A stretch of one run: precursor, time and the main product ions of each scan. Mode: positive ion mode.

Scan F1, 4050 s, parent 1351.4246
abundant (above 30% of base peak):
1274.3203
less abundant (10-30%):
791.9421, 1070.0630, 1191.1998, 1272.8568, 1291.2135
low abundance (below 10%):
355.0263, 429.3187, 750.7944, 978.0973, 1052.3595, 1067.3533, 1095.8676

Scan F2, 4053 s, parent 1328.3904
abundant (above 30% of base peak):
1279.3501
less abundant (10-30%):
1278.5316
low abundance (below 10%):
1056.3335, 1057.2233, 1277.3971

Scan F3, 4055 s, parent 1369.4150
abundant (above 30% of base peak):
430.2255, 606.8094, 740.4283, 911.6858, 1237.9501, 1263.3596, 1323.4933
less abundant (10-30%):
1115.7355

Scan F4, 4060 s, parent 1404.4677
abundant (above 30% of base peak):
1386.4150
less abundant (10-30%):
702.6151, 1079.8406, 1268.2991, 1319.7439, 1344.2145, 1362.1908, 1387.2030
low abundance (below 10%):
435.4001, 1051.1461

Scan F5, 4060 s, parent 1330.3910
abundant (above 30% of base peak):
147.8165, 470.3159, 753.4616, 795.5255, 1115.9813, 1189.9764, 1193.5040, 1256.6063, 1263.0270, 1263.9532, 1270.3260, 1296.3318, 1297.2524, 1297.8210

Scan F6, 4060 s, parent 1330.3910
abundant (above 30% of base peak):
1281.3007
low abundance (below 10%):
1279.8805, 1282.2643

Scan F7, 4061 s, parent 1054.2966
abundant (above 30% of base peak):
149.0448, 221.0840, 225.0427, 239.0947, 281.0510, 285.0094, 299.0615, 341.0177, 355.0695, 359.0282, 415.0361
less abundant (10-30%):
167.0551, 344.9760, 400.9849

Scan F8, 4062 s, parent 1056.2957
abundant (above 30% of base peak):
149.0446, 221.0838, 225.0425, 239.0945, 281.0509, 285.0092, 299.0613, 341.0179, 355.0693, 356.0698, 357.0670, 359.0281, 415.0356
less abundant (10-30%):
300.0619

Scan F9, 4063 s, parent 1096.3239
abundant (above 30% of base peak):
1037.7812, 1078.1550, 1079.1866
less abundant (10-30%):
783.2151, 812.7018, 837.7578, 865.7062, 890.8237, 1032.1583
low abundance (below 10%):
633.2755, 778.8741, 933.7186, 979.1365, 1036.2183

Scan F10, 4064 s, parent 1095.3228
abundant (above 30% of base peak):
461.3955, 481.2776, 816.9083, 837.9231, 953.7344, 1008.0583, 1064.9196, 1078.0647
less abundant (10-30%):
665.7625, 784.8367, 809.7430, 841.0906, 936.6619, 1006.8651

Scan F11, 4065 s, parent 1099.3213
abundant (above 30% of base peak):
267.0540, 429.2465, 445.3529, 623.7361, 756.7974, 817.7781, 837.9619, 842.9568, 852.7933, 965.3854, 1021.0336, 1039.3970, 1081.1942, 1082.1544

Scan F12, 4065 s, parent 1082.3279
abundant (above 30% of base peak):
364.3142, 430.1229, 481.5355, 995.0370, 1024.1075, 1065.1331, 1066.0677
less abundant (10-30%):
356.1312, 837.7534, 887.3185, 921.2616, 953.0829, 978.8850, 1038.4143

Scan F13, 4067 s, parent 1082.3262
abundant (above 30% of base peak):
919.3610, 1022.2457, 1023.9471, 1064.0659, 1065.3036, 1082.3271
less abundant (10-30%):
355.1206, 453.4178, 458.4909, 503.0717, 769.4548, 837.9794, 953.6940, 957.1466

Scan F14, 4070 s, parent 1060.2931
abundant (above 30% of base peak):
149.0446, 221.0837, 222.0834, 223.0804, 225.0432, 239.0951, 283.0488, 299.0610, 301.0584, 355.0688, 356.0712, 357.0677, 358.0688, 361.0259

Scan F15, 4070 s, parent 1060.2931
abundant (above 30% of base peak):
283.0712, 355.0531, 356.0681, 357.0758, 358.0290, 359.0193, 431.1189, 432.1401, 505.1192, 506.1064, 507.1328, 1043.2645
less abundant (10-30%):
281.0087, 282.0008

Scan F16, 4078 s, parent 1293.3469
abundant (above 30% of base peak):
237.0790
less abundant (10-30%):
223.0642, 238.0793, 239.0753, 1262.5645, 1263.3639
low abundance (below 10%):
260.9233, 355.0685, 381.9201, 605.6053, 795.4299, 1136.8159, 1243.8990, 1263.0803

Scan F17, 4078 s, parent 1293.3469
abundant (above 30% of base peak):
311.1216, 355.0599, 357.0994, 371.2472, 429.1246, 430.1131, 431.0262, 445.2464, 757.2117, 830.5186, 905.2906, 979.2621, 1262.3948, 1276.5160

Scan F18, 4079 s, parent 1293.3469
abundant (above 30% of base peak):
237.0787
less abundant (10-30%):
223.0637, 238.0790, 1262.9963
low abundance (below 10%):
138.0399, 160.1405, 284.7289, 437.3049, 556.9310, 733.3174, 1213.5892, 1257.6674, 1262.5127, 1267.8734

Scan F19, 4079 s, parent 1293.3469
abundant (above 30% of base peak):
281.1042, 311.1446, 355.1841, 371.0807, 429.1013, 430.1938, 608.2701, 830.3931, 978.5107, 1260.4224
less abundant (10-30%):
341.0865, 459.2578, 503.1716, 904.3315

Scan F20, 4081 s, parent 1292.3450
abundant (above 30% of base peak):
311.0715, 340.9637, 355.1293, 371.1175, 429.1096, 459.1505, 503.1579, 533.2179, 607.2302, 681.2102, 829.2860, 903.3971, 977.2836, 1260.4188

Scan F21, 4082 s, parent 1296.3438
abundant (above 30% of base peak):
311.1387, 312.0765, 342.9806, 355.1398, 357.0547, 387.2078, 446.1466, 461.1297, 682.3065, 759.0565, 981.2904, 1263.4200, 1264.2616, 1278.5836

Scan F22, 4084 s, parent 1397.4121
abundant (above 30% of base peak):
1349.4470
less abundant (10-30%):
1348.8131
low abundance (below 10%):
370.9293, 608.1968, 1013.2003, 1350.2722

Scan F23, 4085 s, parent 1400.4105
abundant (above 30% of base peak):
1351.5728
less abundant (10-30%):
535.1843
low abundance (below 10%):
615.4038, 758.3840, 833.0797, 905.2256, 979.4681, 1055.6267, 1129.4810, 1350.1045, 1382.4541

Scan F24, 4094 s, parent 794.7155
abundant (above 30% of base peak):
494.4861, 495.5066, 496.5151, 497.5114, 520.5266, 521.5299, 522.5208, 523.5264, 548.5681, 549.5475, 576.6031, 577.5855, 777.7219
less abundant (10-30%):
547.5593

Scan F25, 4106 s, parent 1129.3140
abundant (above 30% of base peak):
149.0448, 221.0840, 225.0429, 239.0944, 281.0511, 285.0100, 299.0617, 341.0176, 355.0695, 356.0703, 359.0285
less abundant (10-30%):
357.0677, 360.0286, 361.0268

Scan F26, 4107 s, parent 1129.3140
abundant (above 30% of base peak):
149.0447, 221.0840, 225.0427, 239.0946, 281.0508, 285.0094, 299.0614, 341.0179, 355.0693, 356.0694, 359.0285, 360.0286
less abundant (10-30%):
300.0619, 342.0182

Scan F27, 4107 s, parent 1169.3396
abundant (above 30% of base peak):
254.2876, 777.7189, 849.8513, 906.6029, 974.0541, 1108.2251, 1121.6373, 1152.3087, 1153.3671
less abundant (10-30%):
769.0927, 828.5962, 1011.9139, 1033.0620, 1110.0292

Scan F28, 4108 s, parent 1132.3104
abundant (above 30% of base peak):
149.0446, 221.0838, 225.0423, 239.0944, 281.0507, 285.0092, 299.0614, 301.0577, 341.0177, 355.0692, 356.0700, 357.0674, 359.0284, 361.0257

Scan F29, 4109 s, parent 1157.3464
abundant (above 30% of base peak):
355.2314, 357.4009, 429.2023, 652.4376, 715.1912, 765.2168, 778.3931, 932.7120, 936.0664, 1016.6356, 1029.4662, 1071.1947, 1111.8092, 1141.2803

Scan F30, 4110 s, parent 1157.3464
abundant (above 30% of base peak):
354.9718, 504.0251, 530.3682, 647.6050, 699.3053, 770.5618, 978.0103, 998.0182, 1007.0612, 1098.2935, 1112.2812, 1121.5303, 1122.2095, 1139.1716

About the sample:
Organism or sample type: Mus musculus
Acquired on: LTQ Orbitrap Velos Pro
Material: lung
Time: 4 days
Method: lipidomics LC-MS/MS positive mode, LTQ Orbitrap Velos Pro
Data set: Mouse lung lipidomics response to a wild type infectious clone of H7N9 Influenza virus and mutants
